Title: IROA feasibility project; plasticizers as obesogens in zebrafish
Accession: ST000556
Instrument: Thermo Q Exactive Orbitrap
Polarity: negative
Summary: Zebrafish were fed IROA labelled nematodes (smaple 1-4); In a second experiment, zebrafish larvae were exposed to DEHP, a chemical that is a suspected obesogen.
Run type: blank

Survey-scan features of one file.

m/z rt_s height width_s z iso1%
187.097 554 1.5e6 2 1 10
209.079 554 1.9e5 2 1 10
92.007 562 8.3e4 3 - -
85.004 570 1.6e5 6 - -
85.004 574 1.5e5 7 - -
85.004 583 1.6e5 3 - -
85.004 584 1.6e5 1 - -
85.004 585 1.5e5 3 - -
85.004 588 1.6e5 1 - -
85.004 589 1.5e5 2 - -
201.114 592 2.8e5 2 1 11
182.989 594 1.4e5 30 - -
85.004 602 1.5e5 15 - -
85.004 609 1.5e5 11 - -
92.007 612 8.2e4 21 - -
83.025 612 8.2e4 7 - -
92.007 617 8.4e4 16 - -
196.025 618 1.2e6 8 1 9
85.004 620 1.4e5 2 - -
85.004 621 1.5e5 3 1 4
138.020 625 1.3e5 10 1 8
215.128 627 1.7e5 2 1 12
85.004 629 1.6e5 11 - -
449.277 629 1.9e5 2 1 22
181.087 633 2.1e5 3 1 11
92.007 633 8.6e4 10 - -
168.030 634 5.3e5 8 1 8
242.176 635 2.1e5 2 1 14
449.277 636 1.9e5 2 1 26
225.150 639 3.8e5 3 1 14
85.004 639 1.5e5 7 - -
85.004 648 1.6e5 8 - -
92.007 649 8.2e4 18 - -
329.233 658 1.4e6 2 1 18
397.221 658 1.3e5 2 1 20
85.004 659 1.7e5 13 - -
229.145 660 1.1e5 2 1 11
85.004 664 1.6e5 2 - -
329.233 665 1.2e6 3 1 19
397.221 665 1.3e5 2 1 19
85.004 666 1.6e5 3 - -
449.277 666 1.2e5 4 1 24
92.007 668 8.4e4 16 - -
240.059 670 1.0e5 3 - -
239.059 670 5.9e5 3 - -
85.004 671 1.7e5 18 - -
213.015 672 2.0e6 7 1 7
169.087 673 7.1e5 3 1 10
85.004 689 1.8e5 9 - -
243.160 692 1.1e5 2 1 16
92.025 700 9.6e4 78 - -
397.221 700 9.1e4 4 1 25
329.233 700 1.0e6 4 1 19
311.188 707 8.9e4 2 1 18
92.007 710 8.2e4 2 - -
85.004 714 1.7e5 11 - -
309.170 721 1.9e5 3 1 19
92.007 727 8.3e4 2 - -
293.177 727 2.2e6 2 1 21
361.163 727 2.2e5 2 1 22
85.004 727 1.8e5 5 - -
85.004 729 1.7e5 8 - -
309.170 731 5.4e5 2 1 20
207.139 732 2.0e5 3 1 15
412.966 734 4.2e5 3 1 8
368.975 734 2.5e5 3 1 9
85.004 737 1.6e5 5 - -
435.296 741 1.1e5 2 1 24
85.004 741 1.7e5 6 - -
92.025 744 9.1e4 10 - -
309.170 746 9.3e4 5 - -
85.004 751 1.7e5 14 - -
309.170 751 1.9e5 3 1 19
265.147 751 3.0e5 3 1 16
191.108 755 2.7e5 3 1 13
239.129 757 4.4e5 3 1 14
311.186 761 4.3e5 2 1 19
92.025 762 1.0e5 32 - -
85.004 763 1.7e5 4 - -
85.004 765 1.7e5 14 - -
91.003 766 3.2e6 1015 1 3
293.177 766 4.7e6 2 1 21
361.163 766 4.3e5 2 1 20
315.254 767 3.1e5 3 1 20
313.078 768 5.8e5 3 1 27
309.175 773 1.1e5 3 1 15
214.051 774 4.4e5 3 1 13
249.113 777 8.6e4 3 1 19
263.166 777 1.0e5 3 1 20
315.254 778 1.6e6 3 1 20
383.241 778 1.3e5 3 1 19
295.155 780 1.6e5 3 1 18
85.004 780 1.6e5 4 - -
85.004 786 1.6e5 13 - -
293.177 789 5.1e5 3 1 20
224.093 791 1.2e5 3 1 13
311.170 793 9.4e4 5 1 22
277.182 795 9.4e5 2 1 20
345.169 795 9.8e4 2 1 22
85.004 797 1.4e5 4 - -
